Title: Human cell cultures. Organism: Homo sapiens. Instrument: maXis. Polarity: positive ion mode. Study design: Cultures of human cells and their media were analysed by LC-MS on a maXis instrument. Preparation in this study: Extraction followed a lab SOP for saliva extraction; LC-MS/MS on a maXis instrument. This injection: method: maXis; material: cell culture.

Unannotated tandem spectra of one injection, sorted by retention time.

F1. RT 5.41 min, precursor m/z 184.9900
mass/charge	abundance
114.9576	25
115.9629	14
116.9548	35
117.9840	20
118.9653	16
125.9667	18
126.9687	20
130.9674	22
132.9653	36
139.9917	33
140.9964	26
144.9541	24
145.9557	20
159.0109	25
161.9701	100
163.0039	25
167.1422	21
169.9483	19
179.9504	13
179.9824	21

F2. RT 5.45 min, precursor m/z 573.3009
mass/charge	abundance
147.1165	21
170.9769	20
184.0790	47
200.9753	30
202.9995	22
208.9860	22
219.0253	20
235.9927	48
239.0046	24
242.0316	22
303.0594	28
305.0462	24
315.2000	25
320.1300	20
347.9087	21
349.0532	38
351.0482	22
376.8393	28
445.9473	23
458.1544	36
463.1504	22
475.0342	29
520.1896	25
527.9863	32
533.9799	22
539.0038	22
570.2826	100
571.2756	63

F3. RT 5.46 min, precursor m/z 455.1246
mass/charge	abundance
75.8939	8
149.0756	8
160.0439	100
161.0396	11
172.0534	9
184.0728	9
191.8605	8
191.9634	13
196.0068	10
220.0453	23
222.9330	11
241.0339	17
248.8109	12
281.1663	10
284.9362	10
297.0845	10
298.2775	9
300.8994	8
318.9625	8
345.9554	8
370.1014	9
375.9158	9
393.7458	8
416.0955	41
417.0898	17
418.1053	13
431.0263	7
431.0902	8

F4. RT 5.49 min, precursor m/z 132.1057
mass/charge	abundance
77.0292	9
86.0997	40
87.9129	3
112.0187	10
113.9673	9
114.9526	6
115.9670	7
116.9741	12
132.1030	100

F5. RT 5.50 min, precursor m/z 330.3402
mass/charge	abundance
88.0762	11
159.0255	5
192.9629	4
197.1575	7
252.9150	6
253.1587	6
277.1413	6
281.0589	10
302.8286	5
308.8301	6
330.3372	100

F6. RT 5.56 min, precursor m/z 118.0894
mass/charge	abundance
100.0784	19
115.9675	16
118.0872	100

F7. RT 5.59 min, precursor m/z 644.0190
mass/charge	abundance
183.1420	30
214.9317	21
215.1701	16
236.1407	27
255.0317	29
265.0981	29
269.1937	35
279.7440	4
300.9408	46
351.8413	24
362.9813	26
410.7101	24
437.8286	20
459.2780	30
468.9064	14
473.6596	9
490.8406	29
501.1097	18
505.1578	33
510.8230	22
535.6671	28
577.0455	13
612.1417	49
619.1774	16
623.0194	15
623.0679	21
644.0154	100

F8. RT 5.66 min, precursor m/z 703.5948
mass/charge	abundance
151.9617	10
184.0759	100
185.0787	14
221.0921	11
270.1805	10
347.2129	8
358.7602	11
359.7119	10
372.8498	11
412.1544	18
460.6762	8
464.8614	14
477.7205	6
489.2080	11
522.0081	7
546.4682	13
558.6486	8
581.3109	13
600.2626	7
604.6102	7
621.4617	11
623.7601	8
624.8970	13
633.9713	12
656.7015	9
683.6418	9
698.5459	6
701.5726	7

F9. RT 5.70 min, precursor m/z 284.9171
mass/charge	abundance
116.9719	57
126.9668	45
174.8571	32
208.9733	23
209.8906	26
210.8849	32
215.8938	36
232.8660	22
239.1026	25
242.1262	14
258.0544	66
260.9964	27
261.9047	74
263.8969	100
279.9044	92
283.2559	74

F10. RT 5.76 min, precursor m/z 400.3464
mass/charge	abundance
119.0474	3
143.0454	7
182.1919	20
189.0631	10
231.0793	12
239.2369	7
243.8122	12
257.2573	13
257.9214	12
259.9987	17
264.2762	10
277.9014	9
284.9672	17
293.8422	7
304.9123	13
332.8074	13
333.9397	15
353.8450	6
358.0242	9
359.0011	13
362.8100	6
368.2895	7
374.9424	4
377.9969	10
378.0203	13
379.0070	18
387.0001	14
400.3432	100

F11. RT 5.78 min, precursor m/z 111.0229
mass/charge	abundance
79.0014	7
88.0045	26
96.0110	19
97.0103	74
98.0115	62
98.8735	10
98.9626	24
99.0157	33
99.0469	3
100.0141	100
101.9135	26
102.0871	9
106.0112	26
109.0148	30
111.0201	26

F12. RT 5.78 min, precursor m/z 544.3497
mass/charge	abundance
104.1102	24
109.1035	47
181.0324	39
184.0738	71
199.0732	24
295.9283	25
300.9454	25
310.8314	14
373.7575	28
388.2132	22
389.7599	21
459.6744	25
465.9624	30
483.2594	22
489.8019	26
494.7166	14
497.6713	26
497.7673	29
500.6745	14
501.0129	34
507.4987	50
509.1461	28
509.5235	15
518.9846	23
526.2983	14
526.3320	13
542.3300	14
544.3537	100

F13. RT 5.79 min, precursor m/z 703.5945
mass/charge	abundance
104.0597	11
184.0729	100
185.0792	13
211.1124	7
300.2067	7
305.3264	8
329.7005	7
389.2010	7
389.6823	9
433.2292	10
433.7523	6
460.7126	8
469.8167	4
495.2908	7
500.3038	7
504.2806	5
523.0169	7
533.6508	5
597.3186	6
599.0526	5
625.9510	4
637.5954	5
643.5364	7
650.6520	5
656.7966	11
657.0489	5
657.8940	4
657.9658	7

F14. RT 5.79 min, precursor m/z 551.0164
mass/charge	abundance
104.1059	100
117.9576	21
184.0772	52
235.0071	34
236.2232	57
240.0945	33
280.3150	29
281.0438	36
291.7933	39
306.8410	34
324.8408	19
326.9058	31
337.8442	40
354.6779	11
360.8655	39
365.1196	7
369.2080	20
417.6712	45
486.9223	44
525.9304	27
531.7134	29
536.9935	89
543.9718	11

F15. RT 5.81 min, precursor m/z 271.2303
mass/charge	abundance
95.0167	49
97.1006	30
137.0937	40
258.8842	12
271.2321	100

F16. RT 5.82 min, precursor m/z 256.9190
mass/charge	abundance
106.9597	23
115.9632	42
133.9800	22
153.0937	25
188.0151	13
189.8693	13
207.8760	35
215.8868	20
216.1337	9
225.8949	19
230.8940	18
233.9005	100
234.1446	26
235.8734	7
235.8997	32
237.8653	14
241.2115	29
251.9163	50
252.8831	21
255.1030	26

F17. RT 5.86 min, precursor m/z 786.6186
mass/charge	abundance
119.0844	8
181.0221	7
184.0742	100
185.1634	9
199.1120	9
213.1670	10
240.1344	9
265.1931	10
267.1791	9
275.1437	8
284.1586	8
310.1631	11
314.1328	8
342.7713	10
356.2043	9
442.1652	9
443.2588	9
457.2255	9
495.2164	8
522.3669	7
577.7917	8
601.5188	9
673.2109	8
736.4189	10
760.8259	8
766.2989	25
769.8642	8
783.5847	9

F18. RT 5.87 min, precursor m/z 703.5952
mass/charge	abundance
171.9495	3
184.0733	100
185.0761	5
277.1756	6
311.8643	6
313.9445	3
349.7146	3
360.0397	2
373.1556	3
429.2957	4
514.2583	4
525.9396	3
571.0582	2
588.0743	4
615.5739	3
624.6716	4
656.3895	3
661.7128	2
665.0189	2
673.6443	4
678.0226	3
680.1797	6
682.9964	5
684.3794	4
701.1331	4

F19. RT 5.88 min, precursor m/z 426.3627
mass/charge	abundance
109.1001	62
141.0708	69
145.1117	54
160.9908	85
201.8632	67
202.1066	44
213.1815	100
240.2413	40
249.0175	56
259.2597	76
316.8279	33
320.7691	87
366.8260	63
369.2043	45
383.7881	58
388.8039	12
405.0197	63
410.7148	58
424.8626	38

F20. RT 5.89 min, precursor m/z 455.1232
mass/charge	abundance
115.0449	44
141.0867	30
151.9863	43
160.0443	100
162.0446	41
163.1490	40
184.8556	18
217.0643	19
218.9888	30
219.0665	37
220.0215	29
230.8778	26
241.0276	32
298.0616	24
313.2696	18
317.0966	30
326.8751	18
327.9459	51
336.1129	28
373.8428	22
376.8014	30
397.2561	28
406.9003	24
407.7994	30
416.0878	24
418.1078	20
430.1267	31
433.7964	22

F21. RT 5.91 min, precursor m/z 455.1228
mass/charge	abundance
122.0015	23
151.1265	12
160.0428	100
161.0376	22
176.0727	28
179.0636	39
194.9543	17
222.0444	26
222.9782	14
231.0698	14
265.0723	30
282.8336	22
323.2394	9
335.1003	5
391.0222	40
416.0892	40
418.0618	21
418.1106	25
420.0885	22
427.7018	19
429.7589	17
433.7766	30
434.9337	15
445.2800	29

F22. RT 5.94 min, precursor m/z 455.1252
mass/charge	abundance
114.0392	20
151.9793	13
160.0430	100
172.0437	15
176.0770	18
191.1743	15
231.9355	12
241.0275	13
260.0039	17
271.0332	18
291.7882	13
298.0712	10
335.0976	36
344.8118	10
390.8228	10
406.6983	8
407.7323	16
410.0746	9
416.0918	41
416.6678	4
416.8906	6
417.0894	5
422.3648	6
428.6855	9
429.8102	7
430.7487	11
436.2933	8

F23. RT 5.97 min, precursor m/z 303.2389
mass/charge	abundance
116.9713	63
123.1200	100
124.9685	31
131.0800	45
132.0823	34
133.0689	72
133.0990	51
145.1027	46
169.0991	57
171.9486	56
173.1318	47
187.1079	46
189.1593	47
206.8615	53
219.8797	12
221.1451	31
226.8806	36
230.8524	38
247.1567	16
257.1514	49
257.1913	64
279.9069	26
284.9421	51
285.2241	43
285.9741	67
286.2754	17
287.1221	39
301.1460	34

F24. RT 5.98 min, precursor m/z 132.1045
mass/charge	abundance
86.0939	11
94.9043	20
100.8714	5
111.0229	73
111.9552	10
113.9669	25
120.0253	31
125.9578	19
132.1019	100

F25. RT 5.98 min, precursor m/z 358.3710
mass/charge	abundance
110.1040	16
116.9616	92
117.9557	100
146.0182	57
163.0706	47
186.0043	81
202.0202	48
255.1566	72
255.8661	72
281.2509	72
302.7851	51
333.8624	73
334.8613	51
336.8297	96
341.2527	76
356.8699	54

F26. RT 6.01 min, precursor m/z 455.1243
mass/charge	abundance
114.0362	21
148.0802	41
160.0423	100
176.0734	27
216.0125	26
253.0775	15
317.1013	26
326.6645	30
335.1069	18
339.3838	13
351.8102	21
353.7622	32
408.7892	30
416.0927	56
417.1141	24

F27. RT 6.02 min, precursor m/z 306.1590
mass/charge	abundance
107.0832	13
194.9382	19
198.9944	30
199.0613	20
205.9156	15
215.0621	26
223.9985	34
225.9987	29
232.8277	29
240.1013	34
240.9433	18
241.9243	29
241.9891	19
254.9600	17
256.0334	100
258.0045	22
258.0245	38
259.8906	24
272.9957	28
273.9942	39
274.0327	12
276.8004	15
289.2830	25
294.1071	18
295.1491	39
296.1272	23
300.0202	22
304.2944	28

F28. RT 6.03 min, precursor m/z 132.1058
mass/charge	abundance
86.0969	76
87.0999	14
90.0410	14
113.0550	8
114.0657	11
114.9571	7
132.1045	100

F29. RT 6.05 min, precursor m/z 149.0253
mass/charge	abundance
112.9605	82
116.9689	22
121.0195	100

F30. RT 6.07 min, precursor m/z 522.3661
mass/charge	abundance
124.9981	3
162.9152	2
184.0737	100
185.0780	6
522.3634	59
